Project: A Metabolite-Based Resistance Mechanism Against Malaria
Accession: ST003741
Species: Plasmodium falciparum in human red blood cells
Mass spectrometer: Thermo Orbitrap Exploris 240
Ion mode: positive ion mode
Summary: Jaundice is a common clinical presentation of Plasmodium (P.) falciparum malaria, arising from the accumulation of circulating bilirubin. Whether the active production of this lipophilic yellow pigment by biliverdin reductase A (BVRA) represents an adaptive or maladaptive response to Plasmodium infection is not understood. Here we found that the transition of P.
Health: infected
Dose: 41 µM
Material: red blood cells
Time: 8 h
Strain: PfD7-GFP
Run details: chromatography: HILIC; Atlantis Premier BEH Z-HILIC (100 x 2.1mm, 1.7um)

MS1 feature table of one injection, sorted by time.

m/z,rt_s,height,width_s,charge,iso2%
409.2709,483,3.8e4,28,1,-
146.1173,484,6.0e4,31,-,-
253.2635,484,5.0e4,33,-,-
526.4306,484,4.3e4,30,-,-
368.2192,485,2.3e5,29,1,-
287.0804,485,6.4e4,30,-,-
117.1384,485,7.7e4,30,-,-
186.9864,485,4.4e4,29,-,-
494.8107,486,1.1e5,5,-,-
470.8108,486,5.9e4,4,-,-
303.8833,486,4.8e4,5,-,-
388.2536,486,4.3e4,32,-,-
194.8545,487,6.2e4,6,-,-
401.9042,487,4.0e4,12,-,-
231.1700,488,6.3e4,16,-,-
190.9791,488,5.7e4,29,-,-
270.0847,488,4.6e4,9,-,-
259.1424,488,3.8e4,25,-,-
293.0629,489,4.7e5,6,1,7
277.0890,489,6.4e4,6,-,-
344.2274,489,5.8e4,32,-,-
306.1454,489,5.5e4,14,-,-
345.1302,489,4.1e4,14,-,-
187.1074,490,1.6e5,10,1,-
263.0822,491,4.8e5,9,1,-
260.1060,491,9.0e4,13,-,-
247.1083,491,4.7e4,9,-,-
198.0524,491,4.2e4,9,-,-
226.0118,491,3.9e4,29,-,-
139.9877,492,4.8e4,30,-,-
424.3627,492,4.8e4,31,-,-
309.1408,492,4.0e4,24,-,-
309.2267,492,3.8e4,32,-,-
103.1228,493,8.0e4,28,-,-
143.1541,493,7.4e4,31,-,-
225.1264,493,6.0e4,28,-,-
167.0125,493,5.9e4,29,-,-
115.1228,494,3.1e5,26,-,-
300.2012,494,9.6e4,30,-,-
438.3783,494,6.3e4,30,-,-
144.1381,494,5.6e4,31,-,-
131.1622,494,4.5e4,32,-,-
182.0897,494,3.8e4,10,-,-
64.0156,495,2.0e5,26,-,-
214.0837,495,8.5e4,6,-,-
173.0781,495,6.2e4,14,-,-
89.1071,495,5.2e4,23,-,-
198.1097,495,4.2e4,6,-,-
125.9860,495,3.9e4,21,-,-
143.9586,495,3.8e4,28,-,-
72.0807,496,2.8e5,32,-,-
184.1805,496,1.9e5,30,-,-
144.9566,496,9.5e4,29,-,-
140.9955,496,5.2e4,28,-,-
284.2063,496,5.1e4,19,-,-
83.0602,497,1.9e5,36,-,-
100.1119,497,1.3e5,32,-,-
156.1493,497,6.6e4,29,-,-
240.1802,497,5.4e4,19,-,-
130.1588,497,4.9e5,32,-,-
113.1071,497,3.7e5,40,1,-
239.1486,497,2.7e5,28,-,-
195.1226,497,2.7e5,18,-,-
88.0755,497,2.6e5,40,-,-
112.8955,497,1.6e5,4,-,-
375.3212,497,1.4e5,3,-,-
182.1649,497,1.3e5,30,1,-
90.0911,497,1.3e5,38,-,-
114.0911,497,1.1e5,31,-,-
256.1751,497,1.0e5,29,1,-
97.0758,497,8.9e4,31,-,-
217.1043,497,8.8e4,16,-,-
261.1441,497,8.1e4,13,1,-
157.1333,497,7.7e4,30,-,-
69.0446,497,7.5e4,31,-,-
310.1393,497,7.3e4,7,1,-
96.9216,497,6.9e4,5,-,-
116.1068,497,6.8e4,30,-,-
144.0653,497,6.1e4,106,-,-
251.1849,497,5.3e4,31,-,-
394.3522,497,5.0e4,31,-,-
380.3365,497,4.8e4,29,-,-
159.1489,497,4.6e4,31,-,-
273.1669,497,4.2e4,15,-,-
336.3104,497,4.1e4,30,-,-
114.8925,497,4.1e4,4,-,-
408.3678,497,4.1e4,30,-,-
215.1249,497,4.0e4,15,-,-
468.3887,497,3.9e4,31,1,-
452.3939,497,3.9e4,28,-,-
160.0966,498,1.5e5,11,-,-
262.1282,498,1.3e5,5,1,-
172.1330,498,1.1e5,31,-,-
228.1955,498,1.0e5,11,1,-
393.3385,498,9.8e4,4,-,-
261.1305,498,9.7e4,12,-,-
170.1173,498,8.2e4,24,-,-
280.1387,498,7.9e4,4,-,-
188.1278,498,7.7e4,29,-,-
273.1383,498,7.2e4,12,-,-
122.0810,498,7.2e4,5,-,-
168.0686,498,6.4e4,31,-,-
168.0653,498,6.3e4,5,-,-
174.9565,498,6.3e4,6,-,-
166.0858,498,6.1e4,18,-,-
189.1231,498,5.8e4,6,-,-
246.1081,498,5.1e4,3,-,-
287.1539,498,4.3e4,11,-,-
160.1078,498,4.0e4,5,-,-
216.9808,498,3.9e4,12,-,-
127.0500,498,3.8e4,4,-,-
187.9310,499,4.5e4,7,-,-
285.0466,501,2.8e5,7,-,-
287.0437,501,1.8e5,7,-,-
283.0495,501,1.8e5,7,-,-
338.0498,501,1.8e5,7,-,-
177.0432,501,1.7e5,7,-,-
340.0468,501,1.6e5,7,-,-
179.0403,501,1.4e5,7,-,-
707.0747,501,1.3e5,7,-,-
336.0527,501,9.8e4,7,-,-
721.0540,501,7.3e4,6,-,-
342.0438,501,6.3e4,7,-,-
554.0564,501,5.9e4,6,-,-
551.0608,501,5.3e4,5,-,-
79.2300,501,5.1e4,4,-,-
181.0373,501,4.9e4,7,-,-
71.0369,501,4.1e4,7,-,-
552.0593,502,7.2e4,6,-,-
553.0578,502,6.8e4,5,-,-
289.0407,502,5.5e4,7,-,-
80.9476,504,3.4e5,3,-,-
83.0602,504,1.2e5,4,-,-
228.0976,504,5.2e4,9,-,-
718.0210,505,1.6e5,4,-,-
716.0240,505,1.5e5,3,-,-
720.0182,505,1.4e5,3,-,-
714.0271,505,7.7e4,3,-,-
722.0152,505,7.4e4,3,-,-
290.0020,505,7.0e4,4,-,-
343.0051,505,5.2e4,3,-,-
291.9991,505,5.2e4,3,-,-
93.0188,505,4.9e4,3,-,-
96.9216,506,1.0e5,6,-,-
432.6930,507,4.7e5,4,-,-
138.9062,507,4.3e5,5,-,-
256.8204,507,3.6e5,4,-,-
200.8589,507,2.8e5,4,-,-
254.8233,507,2.7e5,4,-,-
372.7374,507,2.5e5,4,-,-
318.7730,507,1.9e5,4,-,-
374.7344,507,1.8e5,4,-,-
258.8174,507,1.7e5,4,-,-
370.7404,507,1.1e5,4,-,-
393.3387,507,5.0e4,4,-,-
322.8106,508,4.9e5,4,-,-
390.7980,508,3.9e5,3,-,-
460.7822,508,3.6e5,4,-,-
458.7853,508,3.2e5,3,-,-
326.8048,508,2.9e5,4,-,-
440.7248,508,2.5e5,4,-,-
518.7408,508,2.5e5,3,-,-
336.8335,508,2.4e5,4,-,-
210.8877,508,2.1e5,5,-,-
264.8521,508,2.1e5,4,-,-
305.1565,508,1.9e5,15,1,-
266.8491,508,1.8e5,4,-,-
121.9742,508,1.3e5,6,-,-
331.2086,508,1.0e5,18,-,-
273.1669,508,1.0e5,25,-,-
80.9492,508,7.8e4,5,-,-
328.8018,508,7.3e4,4,-,-
443.3336,508,7.2e4,13,-,-
268.8462,508,6.6e4,4,-,-
123.9712,508,5.4e4,7,-,-
389.2504,508,5.2e4,18,-,-
81.0309,508,5.0e4,11,-,-
437.2349,508,4.1e4,12,-,-
210.1100,508,4.0e4,5,-,-
538.7982,509,5.0e5,4,-,-
104.0704,509,4.8e5,6,-,-
604.7884,509,4.0e5,5,-,-
528.7694,509,3.5e5,4,-,-
606.7855,509,3.4e5,4,-,-
526.7724,509,2.6e5,4,-,-
404.8208,509,2.5e5,4,-,-
596.7568,509,2.4e5,4,-,-
150.9321,509,2.3e5,6,-,-
674.7725,509,2.2e5,4,-,-
346.8623,509,2.1e5,6,-,-
594.7598,509,1.9e5,4,-,-
472.8079,509,1.8e5,4,-,-
414.8497,509,1.8e5,6,-,-
742.7602,509,1.6e5,4,-,-
540.7951,509,1.3e5,6,-,-
608.7830,509,1.3e5,4,-,-
65.0127,509,9.9e4,7,-,-
278.8750,509,9.6e4,6,-,-
399.3074,509,7.1e4,13,-,-
429.3178,509,7.0e4,13,-,-
297.8631,509,5.2e4,6,-,-
682.8046,510,4.7e5,5,1,62
105.0421,510,3.5e5,9,-,-
750.7917,510,3.4e5,6,-,-
672.7758,510,2.7e5,4,-,-
740.7631,510,1.7e5,4,-,-
90.0548,510,1.5e5,8,-,-
550.8239,510,1.3e5,4,-,-
232.8962,510,1.1e5,5,-,-
82.0262,510,9.0e4,9,-,-
808.7496,510,8.2e4,7,-,-
618.8117,510,6.8e4,5,-,-
686.7992,510,5.9e4,6,-,-
393.2090,510,5.9e4,11,-,-
126.0547,510,5.7e4,102,-,-
87.0439,510,5.2e4,7,-,-
878.7339,510,5.1e4,7,-,-
91.9798,510,3.7e5,7,-,-
132.0030,510,3.1e5,6,-,-
90.9784,510,2.1e5,7,-,-
752.7891,510,2.1e5,5,-,-
818.7791,510,2.0e5,5,1,43
92.9807,510,1.6e5,7,-,-
90.9734,510,7.8e4,7,-,-
886.7665,510,7.1e4,6,-,-
61.8736,510,6.7e4,6,-,-
888.7638,510,6.2e4,5,-,-
487.3596,510,5.1e4,11,-,-
473.3440,510,5.0e4,11,-,-
226.9570,511,4.0e5,7,-,-
828.8078,511,3.3e5,6,1,32
226.9607,511,2.6e5,7,-,-
90.9780,511,1.9e5,6,-,-
135.0026,511,1.7e5,7,-,-
90.9790,511,1.5e5,6,-,-
62.9879,511,1.2e5,6,-,-
270.9774,511,1.1e5,7,-,-
226.9395,511,1.1e5,5,-,-
867.8157,511,7.5e4,6,1,-
443.8666,511,6.4e4,14,-,-
267.9777,511,6.2e4,6,-,-
442.8689,511,6.1e4,14,-,-
794.8145,511,6.1e4,5,-,-
457.3491,511,5.4e4,11,-,-
70.5421,511,5.2e4,4,-,-
531.3857,511,4.9e4,8,-,-
485.8663,511,4.9e4,13,-,-
898.7929,511,4.6e4,7,-,-
858.7862,511,4.5e4,5,-,-
307.8922,512,1.5e5,17,-,-
306.8942,512,1.5e5,16,-,-
896.7949,512,1.3e5,7,-,-
799.8287,512,9.0e4,5,1,-
804.8435,512,8.9e4,4,-,-
872.8298,512,7.4e4,3,-,-
862.8016,512,6.8e4,6,-,-
765.8350,512,6.5e4,5,-,-
374.8815,512,6.1e4,17,-,-
128.0704,512,5.1e4,69,-,-
736.8558,512,4.5e4,5,-,-
349.8915,513,9.8e4,17,-,-
417.8788,513,9.5e4,14,-,-
349.1828,513,7.4e4,12,-,-
310.9124,513,6.9e4,17,-,-
833.8223,513,5.6e4,5,-,-
425.2868,513,4.6e4,17,-,-
731.8410,513,4.3e4,4,-,-
174.9377,513,4.1e4,14,-,-
684.1627,513,4.1e4,17,-,-
501.3752,513,3.8e4,4,-,-
242.9250,514,2.6e5,17,-,-
320.1325,514,1.1e5,6,-,-
341.2656,514,7.7e4,16,-,-
385.2919,514,5.5e4,13,-,-
413.3232,514,5.1e4,12,-,-
281.9041,514,4.7e4,11,-,-
355.2813,514,4.7e4,18,-,-
553.8533,515,4.5e4,11,-,-
308.8898,516,4.3e4,16,-,-
217.1043,517,4.6e5,20,1,-
173.0781,517,3.2e5,16,1,-
79.0210,517,1.7e5,40,-,-
215.1250,517,1.1e5,17,-,-
299.1824,517,9.1e4,17,1,-
250.0408,517,8.6e4,6,-,-
182.0897,517,7.4e4,8,-,-
139.0476,517,6.9e4,10,-,-
166.0860,517,4.7e4,58,-,-
140.0680,517,3.8e4,7,-,-
146.1650,518,4.9e5,13,-,-
446.8870,518,7.1e4,15,-,-
375.8793,518,6.0e4,17,-,-
195.1101,518,5.9e4,9,-,-
238.9070,518,5.4e4,19,-,-
514.8744,518,5.2e4,13,-,-
253.2635,518,5.2e4,65,-,-
144.1017,519,4.2e5,7,1,-
194.1172,520,4.7e5,62,-,-
378.8997,520,7.9e4,17,-,-
125.0707,520,5.3e4,105,-,-
436.8583,520,4.3e4,9,-,-
117.1384,521,8.0e4,62,-,-
368.8709,521,3.9e4,12,-,-
305.1478,522,2.6e5,14,1,37
231.1700,522,6.4e4,8,-,-
393.3385,522,3.9e4,14,-,-
269.1604,523,4.1e4,9,-,-
130.1588,524,4.8e5,17,-,-
261.1441,524,3.2e5,5,1,-
139.1227,524,2.4e5,25,-,-
90.0911,524,1.2e5,61,-,-
112.0948,524,8.6e4,61,-,-
189.0521,526,5.3e4,41,-,-
190.1257,527,6.8e4,75,-,-
317.1450,527,4.6e4,6,-,-
187.1074,529,1.2e5,6,1,-
97.0758,529,7.8e4,60,-,-
439.2656,529,5.5e4,8,-,-
195.1225,530,2.5e5,65,-,-
171.1489,530,2.1e5,25,-,-
245.1063,530,8.2e4,11,-,-
230.0954,531,2.9e5,9,1,6
184.1805,531,2.0e5,26,-,-
170.1173,531,5.1e4,60,-,-
274.0852,531,4.2e4,12,-,-
118.0860,532,4.2e5,26,-,-
278.1230,532,1.4e5,15,-,-
133.0734,533,2.7e5,4,-,-
129.1021,533,1.5e5,37,-,-
176.0291,534,1.2e5,12,-,-
253.1213,534,8.9e4,11,-,-
190.1296,534,4.4e4,13,-,-
233.0782,534,7.5e4,50,-,-
86.0598,535,1.1e5,13,-,-
438.3782,535,6.7e4,59,1,-
203.2227,536,3.9e5,29,1,-
277.1043,536,9.1e4,52,-,-
247.1285,536,9.1e4,6,-,-
143.1540,537,9.5e4,59,-,-
269.9574,537,5.3e4,12,-,-
336.3103,537,4.7e4,56,-,-
232.0016,537,4.3e4,14,-,-
616.1755,538,3.4e5,68,1,9
422.1053,538,1.6e5,7,1,-
244.0277,538,5.5e4,15,-,-
406.1313,539,2.8e5,7,1,-
114.0660,539,2.6e5,26,-,-
247.1397,539,2.4e5,10,1,-
256.1751,539,1.1e5,58,-,-
384.1495,539,1.1e5,10,-,-
537.2004,539,7.8e4,7,-,-
482.4043,539,5.6e4,60,-,-
176.0403,540,3.9e5,10,1,-
132.0709,540,9.9e4,9,-,-
494.8107,540,4.5e4,53,-,-
401.0266,540,4.0e4,10,-,-
307.1097,541,2.7e5,10,1,-
88.0755,541,2.7e5,5,-,-
438.1789,541,2.3e5,9,1,-
192.0143,541,1.9e5,12,-,-
509.2468,541,1.8e5,11,1,-
432.1710,541,1.0e5,6,-,-
264.1429,541,1.0e5,9,-,-
249.1554,541,9.2e4,13,-,-
473.1143,541,8.9e4,5,-,-
378.1775,541,8.4e4,14,-,-
329.0915,541,8.2e4,10,-,-
323.0836,541,6.9e4,7,-,-
234.9993,541,5.9e4,9,-,-
569.2480,541,5.6e4,8,-,-
256.9813,541,5.4e4,10,-,-
604.1838,541,4.8e4,6,-,-
80.0493,541,4.6e4,61,-,-
512.4148,541,4.1e4,60,-,-
286.1250,541,4.0e4,7,-,-
496.4200,541,3.9e4,57,-,-
547.2662,542,2.1e5,6,-,-
152.0218,542,2.0e5,12,-,-
342.0451,542,1.4e5,7,-,-
451.1326,542,6.0e4,5,-,-
454.1529,542,5.7e4,6,-,-
582.2016,542,5.3e4,4,-,-
385.0528,542,5.2e4,8,-,-
363.0709,542,4.7e4,11,-,-
432.2796,542,4.3e4,57,-,-
155.0555,542,4.0e4,11,-,-
136.0478,543,4.2e5,13,1,-
358.0191,543,5.2e4,7,-,-
380.3365,543,5.1e4,58,-,-
253.9836,543,4.2e4,12,-,-
192.9759,543,4.0e4,55,-,-
191.9798,543,4.0e4,9,-,-
341.0472,543,3.9e4,6,-,-
94.0618,544,2.1e5,9,-,-
356.1957,544,6.9e4,9,-,-
188.1277,544,4.6e4,57,-,-
214.9596,544,4.0e4,7,-,-
118.0860,545,3.8e5,36,-,-
344.1464,545,7.3e4,8,-,-
134.0186,545,5.0e4,7,-,-
